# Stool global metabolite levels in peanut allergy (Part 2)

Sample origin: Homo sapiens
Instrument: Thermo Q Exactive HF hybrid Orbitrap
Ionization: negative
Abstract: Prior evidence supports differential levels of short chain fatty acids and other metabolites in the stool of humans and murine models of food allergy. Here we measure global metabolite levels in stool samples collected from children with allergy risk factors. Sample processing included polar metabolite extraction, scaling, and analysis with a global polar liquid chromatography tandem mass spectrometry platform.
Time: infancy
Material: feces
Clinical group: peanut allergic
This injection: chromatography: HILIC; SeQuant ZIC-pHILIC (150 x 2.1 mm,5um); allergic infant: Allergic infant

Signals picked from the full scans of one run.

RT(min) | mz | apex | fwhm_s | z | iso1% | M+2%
5.09 | 220.061 | 1.4e5 | 33 | - | - | -
5.09 | 118.992 | 9.0e4 | 13 | - | - | -
5.09 | 181.036 | 8.0e4 | 7 | - | - | -
5.09 | 239.056 | 7.5e4 | 13 | - | - | -
5.09 | 114.935 | 7.0e4 | 9 | - | - | -
5.09 | 168.012 | 6.1e4 | 16 | - | - | -
5.11 | 113.035 | 3.5e5 | 11 | - | - | -
5.11 | 161.044 | 9.2e4 | 10 | - | - | -
5.11 | 197.045 | 7.6e4 | 17 | - | - | -
5.11 | 193.054 | 6.4e4 | 7 | - | - | -
5.11 | 193.995 | 6.2e4 | 7 | - | - | -
5.11 | 171.102 | 5.7e4 | 8 | - | - | -
5.13 | 235.117 | 1.1e5 | 22 | - | - | -
5.13 | 90.027 | 7.2e4 | 8 | - | - | -
5.13 | 224.056 | 6.1e4 | 8 | - | - | -
5.13 | 143.034 | 6.1e4 | 7 | - | - | -
5.16 | 243.045 | 1.4e5 | 27 | - | - | -
5.16 | 93.033 | 1.4e5 | 28 | - | - | -
5.16 | 89.050 | 9.7e4 | 9 | - | - | -
5.16 | 281.093 | 8.6e4 | 30 | - | - | -
5.16 | 229.119 | 7.8e4 | 8 | - | - | -
5.18 | 86.852 | 3.0e5 | 12 | - | - | -
5.18 | 87.237 | 2.8e5 | 13 | - | - | -
5.18 | 179.038 | 2.0e5 | 7 | - | - | -
5.18 | 138.055 | 1.9e5 | 16 | - | - | -
5.18 | 87.054 | 1.6e5 | 7 | - | - | -
5.18 | 87.033 | 1.4e5 | 18 | - | - | -
5.18 | 87.222 | 7.9e4 | 28 | - | - | -
5.18 | 86.867 | 7.6e4 | 15 | - | - | -
5.18 | 96.969 | 7.0e4 | 13 | - | - | -
5.18 | 157.050 | 5.5e4 | 22 | - | - | -
5.18 | 96.228 | 5.3e4 | 8 | - | - | -
5.18 | 121.787 | 5.2e4 | 14 | - | - | -
5.18 | 77.945 | 4.6e4 | 22 | - | - | -
5.20 | 210.088 | 2.3e5 | 45 | - | - | -
5.20 | 165.054 | 2.2e5 | 13 | - | - | -
5.20 | 87.035 | 2.1e5 | 18 | - | - | -
5.20 | 87.034 | 1.3e5 | 14 | - | - | -
5.20 | 143.107 | 1.2e5 | 20 | - | - | -
5.20 | 159.029 | 1.2e5 | 25 | - | - | -
5.20 | 200.038 | 1.0e5 | 14 | - | - | -
5.20 | 244.614 | 8.0e4 | 5 | - | - | -
5.20 | 243.183 | 7.7e4 | 17 | - | - | -
5.20 | 241.072 | 7.6e4 | 10 | - | - | -
5.20 | 413.091 | 7.3e4 | 16 | - | - | -
5.20 | 213.076 | 6.3e4 | 5 | - | - | -
5.20 | 114.055 | 6.2e4 | 7 | - | - | -
5.20 | 87.023 | 5.7e4 | 24 | - | - | -
5.20 | 87.025 | 5.5e4 | 21 | - | - | -
5.22 | 87.052 | 3.0e5 | 15 | - | - | -
5.22 | 186.022 | 2.7e5 | 30 | - | - | -
5.22 | 87.015 | 2.1e5 | 17 | - | - | -
5.22 | 73.028 | 1.6e5 | 6 | - | - | -
5.22 | 283.264 | 1.4e5 | 119 | - | - | -
5.22 | 178.548 | 1.4e5 | 17 | - | - | -
5.22 | 183.066 | 1.3e5 | 29 | - | - | -
5.22 | 158.082 | 1.1e5 | 8 | - | - | -
5.22 | 291.108 | 1.0e5 | 33 | - | - | -
5.22 | 202.071 | 9.9e4 | 19 | - | - | -
5.22 | 90.970 | 9.4e4 | 24 | - | - | -
5.22 | 283.155 | 7.8e4 | 12 | - | - | -
5.22 | 212.002 | 7.2e4 | 8 | - | - | -
5.22 | 252.611 | 6.8e4 | 7 | - | - | -
5.22 | 193.994 | 6.7e4 | 8 | - | - | -
5.22 | 109.040 | 6.3e4 | 10 | - | - | -
5.25 | 87.036 | 2.8e5 | 13 | - | - | -
5.25 | 161.045 | 1.2e5 | 16 | - | - | -
5.25 | 115.075 | 9.4e4 | 21 | - | - | -
5.25 | 196.061 | 8.3e4 | 8 | - | - | -
5.25 | 159.065 | 5.6e4 | 18 | - | - | -
5.25 | 87.063 | 4.6e4 | 10 | - | - | -
5.27 | 220.065 | 2.5e5 | 40 | - | - | -
5.27 | 262.571 | 1.7e5 | 18 | - | - | -
5.27 | 165.041 | 1.4e5 | 22 | - | - | -
5.27 | 106.040 | 9.2e4 | 9 | - | - | -
5.27 | 168.999 | 8.9e4 | 12 | - | - | -
5.27 | 271.130 | 7.8e4 | 24 | - | - | -
5.27 | 133.050 | 7.3e4 | 6 | - | - | -
5.27 | 263.067 | 6.8e4 | 6 | - | - | -
5.27 | 128.034 | 6.5e4 | 8 | - | - | -
5.27 | 301.165 | 6.0e4 | 8 | - | - | -
5.27 | 336.657 | 5.9e4 | 21 | - | - | -
5.30 | 232.119 | 2.9e5 | 37 | - | - | -
5.30 | 138.055 | 1.9e5 | 13 | - | - | -
5.30 | 231.135 | 1.6e5 | 39 | - | - | -
5.30 | 106.040 | 1.4e5 | 12 | - | - | -
5.30 | 251.112 | 9.8e4 | 53 | - | - | -
5.30 | 109.040 | 8.2e4 | 6 | - | - | -
5.30 | 281.088 | 7.8e4 | 15 | - | - | -
5.30 | 175.097 | 7.4e4 | 9 | - | - | -
5.30 | 361.129 | 7.2e4 | 13 | - | - | -
5.30 | 222.592 | 7.0e4 | 16 | - | - | -
5.30 | 98.024 | 6.8e4 | 22 | - | - | -
5.30 | 130.086 | 5.7e4 | 10 | - | - | -
5.33 | 424.278 | 2.5e5 | 73 | 1 | 25 | -
5.33 | 244.112 | 2.2e5 | 21 | - | - | -
5.33 | 244.118 | 2.1e5 | 32 | - | - | -
5.33 | 139.002 | 1.2e5 | 10 | - | - | -
5.33 | 133.990 | 9.7e4 | 9 | - | - | -
5.33 | 168.998 | 8.4e4 | 17 | - | - | -
5.33 | 193.050 | 6.5e4 | 6 | - | - | -
5.33 | 247.543 | 6.3e4 | 9 | - | - | -
5.33 | 233.603 | 5.9e4 | 12 | - | - | -
5.33 | 107.884 | 5.6e4 | 14 | - | - | -
5.33 | 86.366 | 5.5e4 | 13 | - | - | -
5.33 | 77.946 | 4.9e4 | 13 | - | - | -
5.35 | 88.032 | 1.8e5 | 31 | - | - | -
5.35 | 168.066 | 5.6e4 | 22 | - | - | -
5.37 | 125.035 | 3.1e5 | 10 | - | - | -
5.37 | 85.028 | 8.7e4 | 12 | - | - | -
5.37 | 194.041 | 8.3e4 | 47 | - | - | -
5.37 | 297.157 | 7.2e4 | 19 | - | - | -
5.37 | 195.049 | 6.5e4 | 13 | - | - | -
5.37 | 439.270 | 6.0e4 | 8 | - | - | -
5.39 | 284.125 | 2.1e5 | 35 | - | - | -
5.39 | 139.003 | 2.0e5 | 16 | - | - | -
5.39 | 153.030 | 1.2e5 | 27 | - | - | -
5.39 | 345.228 | 9.6e4 | 16 | - | - | -
5.39 | 224.104 | 9.2e4 | 32 | - | - | -
5.39 | 172.109 | 9.1e4 | 17 | - | - | -
5.39 | 88.039 | 8.8e4 | 31 | - | - | -
5.39 | 115.039 | 8.5e4 | 31 | - | - | -
5.39 | 333.134 | 7.6e4 | 7 | - | - | -
5.39 | 179.044 | 7.5e4 | 24 | - | - | -
5.39 | 217.071 | 7.3e4 | 33 | - | - | -
5.39 | 232.073 | 7.0e4 | 17 | - | - | -
5.39 | 91.038 | 6.3e4 | 15 | - | - | -
5.39 | 89.038 | 5.3e4 | 44 | - | - | -
5.39 | 261.564 | 5.2e4 | 13 | - | - | -
5.39 | 233.154 | 5.1e4 | 12 | - | - | -
5.39 | 489.243 | 4.9e4 | 33 | - | - | -
5.42 | 231.589 | 2.2e5 | 30 | 2 | 21 | -
5.42 | 166.054 | 1.8e5 | 17 | - | - | -
5.42 | 227.067 | 8.5e4 | 21 | - | - | -
5.42 | 182.028 | 7.8e4 | 6 | - | - | -
5.42 | 145.069 | 7.0e4 | 13 | - | - | -
5.42 | 114.935 | 5.7e4 | 8 | - | - | -
5.42 | 113.023 | 4.5e4 | 6 | - | - | -
5.44 | 138.055 | 2.2e5 | 11 | - | - | -
5.44 | 464.186 | 2.1e5 | 31 | 1 | 26 | -
5.44 | 122.024 | 1.4e5 | 22 | - | - | -
5.44 | 102.063 | 8.2e4 | 22 | - | - | -
5.44 | 226.091 | 7.1e4 | 29 | - | - | -
5.44 | 220.084 | 6.7e4 | 19 | - | - | -
5.44 | 201.076 | 4.4e4 | 28 | - | - | -
5.44 | 126.055 | 4.4e4 | 12 | - | - | -
5.44 | 154.980 | 4.3e4 | 23 | - | - | -
5.47 | 178.548 | 2.4e5 | 20 | - | - | -
5.47 | 283.155 | 7.8e4 | 18 | - | - | -
5.47 | 156.066 | 5.3e4 | 21 | - | - | -
5.47 | 141.030 | 5.2e4 | 8 | - | - | -
5.47 | 89.008 | 5.2e4 | 22 | - | - | -
5.47 | 241.108 | 5.0e4 | 16 | - | - | -
5.47 | 135.989 | 4.9e4 | 7 | - | - | -
5.49 | 177.022 | 1.3e5 | 22 | - | - | -
5.49 | 187.060 | 7.1e4 | 15 | - | - | -
5.49 | 185.008 | 5.7e4 | 14 | - | - | -
5.49 | 224.056 | 4.7e4 | 12 | - | - | -
5.49 | 177.076 | 4.6e4 | 42 | - | - | -
5.49 | 109.040 | 4.4e4 | 13 | - | - | -
5.51 | 145.050 | 3.1e5 | 27 | - | - | -
5.51 | 172.110 | 9.6e4 | 12 | 2 | 28 | -
5.51 | 126.952 | 7.0e4 | 9 | - | - | -
5.51 | 323.125 | 6.4e4 | 28 | - | - | -
5.51 | 91.039 | 5.0e4 | 11 | - | - | -
5.51 | 143.034 | 4.6e4 | 12 | - | - | -
5.51 | 233.067 | 4.5e4 | 7 | - | - | -
5.51 | 123.901 | 4.5e4 | 15 | - | - | -
5.51 | 95.979 | 4.5e4 | 12 | - | - | -
5.51 | 291.152 | 4.4e4 | 25 | - | - | -
5.53 | 125.035 | 1.6e5 | 10 | - | - | -
5.53 | 157.123 | 1.1e5 | 13 | - | - | -
5.53 | 146.082 | 1.0e5 | 14 | - | - | -
5.53 | 116.071 | 6.6e4 | 10 | - | - | -
5.53 | 164.986 | 5.2e4 | 17 | - | - | -
5.53 | 102.055 | 5.0e4 | 10 | - | - | -
5.53 | 162.022 | 4.8e4 | 12 | - | - | -
5.53 | 215.049 | 4.7e4 | 20 | - | - | -
5.53 | 129.055 | 4.4e4 | 10 | - | - | -
5.53 | 179.045 | 4.4e4 | 11 | 2 | 32 | -
5.57 | 197.068 | 2.1e5 | 22 | - | - | -
5.57 | 286.066 | 2.0e5 | 23 | 1 | 19 | -
5.57 | 122.024 | 2.0e5 | 23 | - | - | -
5.57 | 311.666 | 1.1e5 | 24 | 2 | 40 | -
5.57 | 624.339 | 5.5e4 | 18 | 1 | 44 | -
5.57 | 135.989 | 5.2e4 | 7 | - | - | -
5.57 | 217.072 | 4.9e4 | 29 | - | - | -
5.57 | 114.936 | 4.5e4 | 25 | - | - | -
5.59 | 143.107 | 1.3e5 | 16 | - | - | -
5.59 | 291.109 | 6.8e4 | 13 | - | - | -
5.59 | 179.034 | 6.7e4 | 9 | - | - | -
5.59 | 163.061 | 5.9e4 | 13 | - | - | -
5.59 | 167.021 | 4.6e4 | 15 | - | - | -
5.61 | 93.033 | 2.5e5 | 52 | - | - | -
5.61 | 115.076 | 8.6e4 | 13 | - | - | -
5.61 | 190.050 | 8.4e4 | 27 | - | - | -
5.61 | 226.072 | 7.3e4 | 46 | - | - | -
5.61 | 239.103 | 4.5e4 | 33 | - | - | -
5.63 | 117.055 | 2.8e5 | 26 | 1 | 6 | -
5.63 | 179.038 | 1.5e5 | 16 | - | - | -
